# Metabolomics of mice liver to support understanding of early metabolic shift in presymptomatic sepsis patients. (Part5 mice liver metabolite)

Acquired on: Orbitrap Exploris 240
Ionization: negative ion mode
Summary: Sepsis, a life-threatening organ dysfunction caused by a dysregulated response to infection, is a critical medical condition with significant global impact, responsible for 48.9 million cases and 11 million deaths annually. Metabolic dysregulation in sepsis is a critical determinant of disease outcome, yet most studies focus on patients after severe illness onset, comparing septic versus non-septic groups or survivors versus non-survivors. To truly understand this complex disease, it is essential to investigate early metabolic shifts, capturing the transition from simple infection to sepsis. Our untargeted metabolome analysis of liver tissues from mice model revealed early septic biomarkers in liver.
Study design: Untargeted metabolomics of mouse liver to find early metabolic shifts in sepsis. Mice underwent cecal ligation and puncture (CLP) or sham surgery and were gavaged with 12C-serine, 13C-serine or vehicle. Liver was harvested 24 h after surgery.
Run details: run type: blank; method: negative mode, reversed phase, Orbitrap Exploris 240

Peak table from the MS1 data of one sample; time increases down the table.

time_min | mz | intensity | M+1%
13.66 | 350.858 | 3.2e4 | -
13.66 | 306.859 | 3.2e4 | -
13.66 | 193.839 | 3.2e4 | -
13.66 | 464.163 | 3.1e4 | -
13.66 | 335.881 | 2.8e4 | -
13.66 | 191.946 | 2.8e4 | -
13.67 | 349.903 | 3.8e4 | -
13.67 | 216.870 | 3.7e4 | -
13.67 | 261.881 | 3.6e4 | -
13.67 | 342.854 | 3.4e4 | -
13.68 | 312.837 | 4.5e4 | -
13.68 | 235.827 | 3.6e4 | -
13.68 | 131.944 | 3.5e4 | -
13.68 | 86.947 | 3.4e4 | -
13.68 | 259.872 | 3.3e4 | -
13.68 | 130.940 | 3.3e4 | -
13.68 | 488.779 | 2.9e4 | -
13.69 | 126.874 | 5.1e4 | -
13.69 | 308.863 | 4.3e4 | -
13.69 | 561.865 | 4.2e4 | -
13.69 | 136.872 | 3.4e4 | -
13.69 | 369.877 | 3.0e4 | -
13.69 | 178.904 | 3.0e4 | -
13.69 | 553.876 | 2.9e4 | -
13.69 | 187.873 | 2.6e4 | -
13.71 | 390.873 | 4.2e4 | -
13.71 | 417.848 | 3.1e4 | -
13.71 | 455.787 | 3.1e4 | -
13.71 | 152.978 | 2.9e4 | -
13.71 | 146.943 | 2.4e4 | -
13.72 | 507.835 | 3.1e4 | -
13.72 | 148.939 | 2.8e4 | -
13.72 | 641.777 | 2.5e4 | -
13.73 | 276.896 | 4.3e4 | -
13.73 | 149.004 | 4.1e4 | -
13.73 | 156.895 | 3.6e4 | -
13.73 | 414.851 | 3.2e4 | -
13.73 | 147.942 | 3.1e4 | -
13.73 | 190.923 | 3.0e4 | -
13.73 | 404.954 | 2.6e4 | -
13.73 | 330.899 | 2.5e4 | -
13.73 | 135.895 | 2.4e4 | -
13.73 | 96.960 | 2.4e4 | -
13.74 | 102.934 | 8.5e4 | -
13.74 | 527.808 | 3.5e4 | -
13.74 | 617.767 | 3.5e4 | -
13.74 | 669.749 | 3.3e4 | -
13.74 | 250.884 | 3.1e4 | -
13.75 | 478.777 | 5.2e4 | -
13.75 | 318.798 | 3.9e4 | -
13.75 | 474.781 | 3.6e4 | -
13.75 | 297.925 | 3.6e4 | -
13.75 | 385.163 | 3.3e4 | -
13.75 | 159.947 | 3.0e4 | -
13.75 | 728.811 | 2.9e4 | -
13.75 | 444.878 | 2.3e4 | -
13.75 | 488.808 | 2.3e4 | -
13.76 | 454.135 | 3.6e4 | -
13.76 | 236.920 | 2.7e4 | -
13.77 | 294.880 | 3.4e4 | -
13.77 | 793.691 | 3.3e4 | -
13.77 | 464.803 | 2.9e4 | -
13.78 | 146.884 | 4.1e4 | -
13.78 | 619.767 | 3.9e4 | -
13.78 | 754.740 | 3.9e4 | -
13.78 | 166.994 | 3.6e4 | -
13.78 | 246.908 | 3.6e4 | -
13.78 | 117.000 | 3.2e4 | -
13.79 | 367.877 | 3.4e4 | -
13.79 | 173.876 | 3.1e4 | -
13.79 | 432.182 | 2.9e4 | -
13.79 | 324.908 | 2.9e4 | -
13.79 | 293.179 | 2.8e4 | -
13.79 | 309.174 | 2.6e4 | -
13.79 | 570.845 | 2.5e4 | -
13.80 | 218.952 | 4.3e4 | -
13.80 | 657.717 | 3.4e4 | -
13.80 | 101.981 | 2.7e4 | -
13.80 | 433.871 | 2.4e4 | -
13.80 | 186.853 | 2.4e4 | -
13.81 | 507.876 | 4.5e4 | -
13.81 | 187.889 | 4.3e4 | -
13.81 | 325.907 | 3.7e4 | -
13.81 | 306.925 | 3.5e4 | -
13.81 | 130.940 | 3.0e4 | -
13.81 | 778.712 | 2.9e4 | -
13.81 | 679.705 | 2.8e4 | -
13.83 | 468.816 | 3.7e4 | -
13.83 | 407.879 | 3.6e4 | -
13.83 | 466.795 | 3.4e4 | -
13.83 | 561.865 | 3.0e4 | -
13.83 | 257.920 | 3.0e4 | -
13.83 | 146.942 | 2.8e4 | -
13.83 | 344.864 | 2.4e4 | -
13.84 | 463.891 | 2.8e4 | -
13.85 | 284.877 | 5.0e4 | -
13.85 | 654.806 | 4.6e4 | -
13.85 | 251.915 | 4.6e4 | -
13.85 | 292.883 | 4.0e4 | -
13.85 | 157.863 | 3.5e4 | -
13.85 | 340.203 | 3.3e4 | -
13.85 | 538.801 | 3.1e4 | -
13.85 | 297.925 | 3.0e4 | -
13.85 | 222.841 | 2.9e4 | -
13.85 | 324.846 | 2.7e4 | -
13.85 | 481.792 | 2.7e4 | -
13.85 | 319.890 | 2.5e4 | -
13.86 | 224.909 | 4.7e4 | -
13.86 | 172.830 | 4.0e4 | -
13.86 | 335.881 | 3.5e4 | -
13.86 | 550.799 | 3.2e4 | -
13.86 | 355.849 | 2.6e4 | -
13.86 | 418.846 | 2.6e4 | -
13.87 | 187.098 | 3.2e4 | -
13.87 | 398.887 | 3.1e4 | -
13.87 | 178.961 | 3.0e4 | -
13.87 | 641.777 | 2.9e4 | -
13.87 | 541.824 | 2.6e4 | -
13.87 | 455.786 | 2.3e4 | -
13.87 | 234.932 | 2.3e4 | -
13.88 | 522.776 | 3.6e4 | -
13.89 | 480.811 | 5.3e4 | -
13.89 | 557.871 | 4.5e4 | -
13.89 | 141.936 | 3.5e4 | -
13.89 | 147.939 | 3.5e4 | -
13.89 | 327.906 | 3.3e4 | -
13.89 | 437.814 | 3.1e4 | -
13.89 | 328.890 | 3.0e4 | -
13.89 | 227.887 | 2.8e4 | -
13.89 | 167.923 | 2.7e4 | -
13.89 | 624.706 | 2.6e4 | -
13.90 | 209.919 | 4.0e4 | -
13.90 | 102.942 | 3.5e4 | -
13.90 | 191.843 | 3.4e4 | -
13.90 | 644.850 | 3.3e4 | -
13.90 | 256.921 | 3.2e4 | -
13.90 | 482.811 | 2.8e4 | -
13.91 | 288.936 | 4.1e4 | -
13.91 | 259.872 | 3.9e4 | -
13.91 | 426.829 | 3.4e4 | -
13.92 | 192.890 | 3.7e4 | -
13.92 | 178.949 | 2.6e4 | -
13.92 | 444.879 | 2.3e4 | -
13.94 | 228.897 | 4.3e4 | -
13.94 | 657.717 | 4.1e4 | -
13.94 | 221.842 | 3.8e4 | -
13.94 | 556.720 | 3.3e4 | -
13.94 | 618.734 | 3.0e4 | -
13.95 | 312.836 | 6.3e4 | -
13.95 | 171.947 | 5.6e4 | -
13.95 | 175.962 | 5.6e4 | -
13.95 | 165.894 | 4.3e4 | -
13.95 | 793.691 | 3.7e4 | -
13.95 | 202.929 | 3.6e4 | -
13.95 | 397.138 | 3.6e4 | -
13.95 | 130.984 | 3.5e4 | -
13.95 | 142.929 | 3.5e4 | -
13.96 | 293.179 | 3.7e4 | -
13.96 | 673.706 | 3.4e4 | -
13.96 | 541.824 | 3.4e4 | -
13.96 | 230.905 | 3.3e4 | -
13.96 | 237.959 | 3.2e4 | -
13.96 | 266.896 | 3.2e4 | -
13.96 | 190.923 | 3.2e4 | -
13.96 | 181.907 | 3.0e4 | -
13.97 | 231.871 | 3.6e4 | -
13.97 | 369.877 | 3.5e4 | -
13.97 | 414.851 | 3.2e4 | -
13.97 | 203.074 | 3.1e4 | -
13.97 | 654.720 | 3.1e4 | -
13.98 | 132.923 | 4.5e4 | -
13.98 | 318.798 | 4.0e4 | -
13.98 | 199.887 | 3.7e4 | -
13.98 | 367.877 | 3.4e4 | -
13.98 | 236.920 | 2.8e4 | -
13.98 | 766.540 | 2.8e4 | -
13.98 | 343.893 | 2.6e4 | -
13.98 | 466.795 | 2.5e4 | -
13.98 | 330.899 | 2.4e4 | -
13.99 | 236.879 | 3.6e4 | -
13.99 | 218.868 | 3.3e4 | -
13.99 | 256.921 | 3.2e4 | -
13.99 | 403.849 | 2.9e4 | -
13.99 | 523.813 | 2.7e4 | -
14.00 | 187.889 | 4.4e4 | -
14.00 | 384.874 | 4.1e4 | -
14.00 | 778.711 | 3.7e4 | -
14.00 | 100.953 | 2.6e4 | -
14.01 | 517.779 | 3.3e4 | -
14.01 | 611.717 | 3.2e4 | -
14.02 | 191.843 | 2.8e4 | -
14.03 | 462.878 | 6.0e4 | -
14.03 | 198.932 | 5.0e4 | -
14.03 | 518.831 | 4.1e4 | -
14.03 | 349.904 | 3.5e4 | -
14.03 | 525.772 | 3.3e4 | -
14.03 | 248.922 | 3.0e4 | -
14.03 | 355.849 | 3.0e4 | -
14.03 | 526.810 | 3.0e4 | -
14.03 | 123.911 | 2.9e4 | -
14.03 | 630.765 | 2.6e4 | -
14.04 | 193.839 | 3.9e4 | -
14.04 | 159.887 | 3.5e4 | -
14.04 | 597.790 | 2.9e4 | -
14.04 | 464.803 | 2.6e4 | -
14.04 | 337.876 | 2.5e4 | -
14.04 | 494.814 | 2.3e4 | -
14.07 | 790.696 | 4.6e4 | -
14.07 | 527.808 | 3.8e4 | -
14.07 | 617.768 | 3.7e4 | -
14.07 | 168.836 | 3.6e4 | -
14.07 | 333.864 | 2.8e4 | -
14.07 | 227.887 | 2.8e4 | -
14.07 | 147.942 | 2.8e4 | -
14.08 | 162.934 | 4.3e4 | -
14.08 | 748.725 | 3.6e4 | -
14.08 | 141.936 | 3.5e4 | -
14.08 | 128.871 | 3.1e4 | -
14.08 | 667.704 | 2.8e4 | -
14.08 | 515.779 | 2.7e4 | -
14.08 | 136.872 | 2.5e4 | -
14.09 | 342.854 | 4.0e4 | -
14.09 | 256.868 | 3.9e4 | -
14.09 | 216.870 | 3.5e4 | -
14.09 | 306.925 | 3.4e4 | -
14.09 | 414.851 | 3.2e4 | -
14.10 | 250.884 | 3.2e4 | -
14.10 | 261.881 | 2.9e4 | -
14.10 | 246.908 | 2.9e4 | -
14.10 | 678.795 | 2.8e4 | -
14.10 | 426.103 | 2.6e4 | -
14.10 | 262.858 | 2.4e4 | -
14.11 | 219.845 | 4.4e4 | -
14.11 | 178.904 | 4.2e4 | -
14.11 | 251.915 | 4.2e4 | -
14.11 | 579.813 | 4.0e4 | -
14.11 | 463.891 | 3.7e4 | -
14.11 | 654.721 | 3.7e4 | -
14.11 | 325.907 | 3.5e4 | -
14.11 | 276.896 | 3.2e4 | -
14.11 | 418.846 | 3.2e4 | -
14.11 | 284.878 | 3.1e4 | -
14.11 | 237.959 | 3.0e4 | -
14.11 | 209.928 | 2.7e4 | -
14.12 | 174.926 | 5.8e4 | -
14.12 | 672.781 | 4.2e4 | -
14.12 | 417.848 | 3.6e4 | -
14.12 | 166.994 | 3.5e4 | -
14.12 | 214.880 | 3.1e4 | -
14.12 | 483.792 | 2.9e4 | -
14.12 | 538.826 | 2.7e4 | -
14.12 | 493.819 | 2.7e4 | -
14.13 | 464.164 | 3.7e4 | -
14.13 | 544.819 | 3.1e4 | -
14.14 | 522.776 | 4.1e4 | -
14.14 | 624.755 | 3.9e4 | -
14.14 | 507.876 | 3.8e4 | -
14.14 | 178.961 | 3.6e4 | -
14.14 | 343.893 | 2.8e4 | -
14.15 | 793.691 | 4.1e4 | -
14.15 | 202.929 | 3.7e4 | -
14.15 | 134.875 | 2.6e4 | -
14.15 | 114.949 | 2.5e4 | -
14.15 | 335.881 | 2.5e4 | -
14.16 | 209.919 | 4.4e4 | -
14.16 | 426.829 | 3.6e4 | -
14.16 | 248.922 | 3.4e4 | -
14.16 | 350.858 | 3.3e4 | -
14.16 | 553.876 | 3.1e4 | -
14.16 | 208.977 | 2.7e4 | -
14.18 | 526.811 | 4.1e4 | -
14.18 | 199.851 | 3.4e4 | -
14.18 | 131.935 | 2.9e4 | -
14.19 | 204.018 | 3.8e4 | -
14.19 | 189.940 | 3.2e4 | -
14.19 | 146.942 | 2.6e4 | -
14.20 | 304.914 | 5.2e4 | -
14.20 | 182.902 | 3.9e4 | -
14.20 | 290.890 | 3.7e4 | -
14.20 | 790.696 | 3.2e4 | -
14.20 | 250.884 | 3.1e4 | -
14.20 | 191.937 | 2.8e4 | -
14.20 | 238.858 | 2.8e4 | -
14.20 | 477.778 | 2.5e4 | -
14.21 | 115.957 | 3.6e4 | -
14.22 | 246.908 | 3.5e4 | -
14.22 | 657.749 | 3.3e4 | -
14.22 | 561.865 | 3.3e4 | -
14.22 | 538.801 | 3.1e4 | -
14.22 | 181.907 | 3.0e4 | -
14.22 | 130.940 | 2.9e4 | -
14.22 | 319.890 | 2.8e4 | -
14.22 | 172.894 | 2.8e4 | -
14.23 | 89.941 | 4.2e4 | -
14.23 | 414.851 | 3.5e4 | -
14.23 | 669.749 | 3.2e4 | -
14.23 | 244.884 | 2.8e4 | -
14.23 | 606.787 | 2.7e4 | -
14.24 | 738.767 | 4.7e4 | -
14.24 | 266.896 | 4.0e4 | -
14.24 | 342.825 | 3.9e4 | -
14.24 | 157.863 | 3.6e4 | -
14.24 | 488.779 | 3.3e4 | -
14.25 | 102.934 | 8.4e4 | -
14.25 | 309.857 | 4.3e4 | -
14.25 | 173.876 | 4.2e4 | -
14.25 | 350.858 | 3.2e4 | -
14.25 | 204.974 | 3.2e4 | -
14.25 | 588.820 | 2.8e4 | -
14.25 | 321.872 | 2.7e4 | -
14.25 | 308.864 | 2.4e4 | -
14.26 | 463.890 | 4.3e4 | -
14.26 | 556.720 | 4.0e4 | -
14.26 | 597.789 | 3.2e4 | -
14.26 | 539.861 | 3.1e4 | -
14.27 | 235.827 | 4.8e4 | -
14.27 | 142.929 | 4.3e4 | -
14.27 | 397.138 | 4.3e4 | -
14.27 | 120.908 | 4.0e4 | -
14.27 | 176.875 | 3.9e4 | -
14.27 | 328.890 | 3.7e4 | -
14.27 | 143.914 | 3.4e4 | -
14.27 | 294.880 | 3.3e4 | -
14.29 | 231.871 | 3.4e4 | -
14.29 | 218.867 | 2.9e4 | -
14.29 | 535.807 | 2.7e4 | -
14.30 | 418.846 | 3.3e4 | -
14.31 | 478.777 | 5.0e4 | -
14.31 | 274.960 | 4.5e4 | -
14.31 | 544.819 | 4.4e4 | -
14.31 | 385.163 | 4.3e4 | -
14.31 | 367.877 | 4.2e4 | -
14.31 | 594.838 | 4.2e4 | -
14.31 | 147.942 | 3.9e4 | -
14.31 | 284.878 | 3.9e4 | -
14.31 | 178.904 | 3.3e4 | -
14.31 | 498.850 | 3.3e4 | -
14.31 | 611.717 | 2.9e4 | -
14.32 | 619.768 | 3.6e4 | -
14.32 | 335.882 | 2.6e4 | -
14.33 | 320.834 | 4.0e4 | -
14.33 | 186.934 | 3.9e4 | -
14.33 | 550.800 | 3.5e4 | -
14.33 | 330.899 | 3.0e4 | -
14.33 | 340.203 | 2.9e4 | -
14.33 | 193.997 | 2.7e4 | -
14.33 | 553.876 | 2.5e4 | -
14.34 | 159.887 | 4.8e4 | -
14.34 | 250.884 | 3.5e4 | -
14.34 | 147.939 | 3.2e4 | -
14.34 | 135.895 | 2.9e4 | -
14.34 | 318.891 | 2.9e4 | -
14.34 | 186.853 | 2.9e4 | -
14.35 | 312.837 | 5.9e4 | -
14.35 | 199.851 | 4.7e4 | -
14.35 | 225.799 | 4.3e4 | -
14.35 | 114.949 | 4.0e4 | -
14.35 | 259.872 | 3.6e4 | -
14.36 | 174.952 | 4.2e4 | -
14.36 | 464.803 | 3.2e4 | -
14.36 | 206.855 | 2.9e4 | -
14.36 | 146.942 | 2.6e4 | -
14.37 | 452.181 | 3.9e4 | -
14.37 | 308.864 | 3.8e4 | -
14.37 | 256.921 | 2.8e4 | -
14.37 | 75.009 | 2.6e4 | -
14.38 | 444.106 | 9.0e4 | -
14.38 | 192.890 | 4.1e4 | -
14.38 | 403.166 | 3.9e4 | -
14.38 | 191.946 | 3.6e4 | -
14.38 | 190.924 | 3.3e4 | -
14.38 | 228.897 | 3.0e4 | -
14.38 | 191.843 | 2.8e4 | -
14.40 | 426.172 | 6.8e4 | -
14.40 | 257.920 | 3.9e4 | -
14.40 | 261.881 | 3.8e4 | -
14.40 | 738.766 | 3.6e4 | -
14.40 | 136.872 | 3.2e4 | -
14.40 | 437.814 | 3.1e4 | -
14.41 | 440.156 | 5.9e4 | -
14.41 | 451.188 | 3.8e4 | -
14.41 | 463.162 | 3.7e4 | -
14.41 | 369.878 | 3.5e4 | -
14.41 | 318.798 | 3.5e4 | -
14.42 | 633.167 | 6.9e4 | -
14.42 | 575.125 | 5.3e4 | -
14.42 | 503.155 | 5.3e4 | -
14.42 | 146.884 | 4.1e4 | -
14.42 | 414.851 | 3.8e4 | -
14.42 | 199.887 | 3.4e4 | -
14.42 | 276.896 | 3.2e4 | -
14.43 | 466.161 | 7.6e4 | -
14.43 | 445.239 | 4.9e4 | -
14.43 | 156.895 | 3.7e4 | -
14.43 | 290.890 | 3.6e4 | -
14.43 | 404.955 | 3.4e4 | -
14.43 | 328.890 | 3.3e4 | -
14.43 | 482.811 | 3.0e4 | -
14.44 | 428.187 | 7.5e4 | -
14.44 | 446.103 | 7.3e4 | -
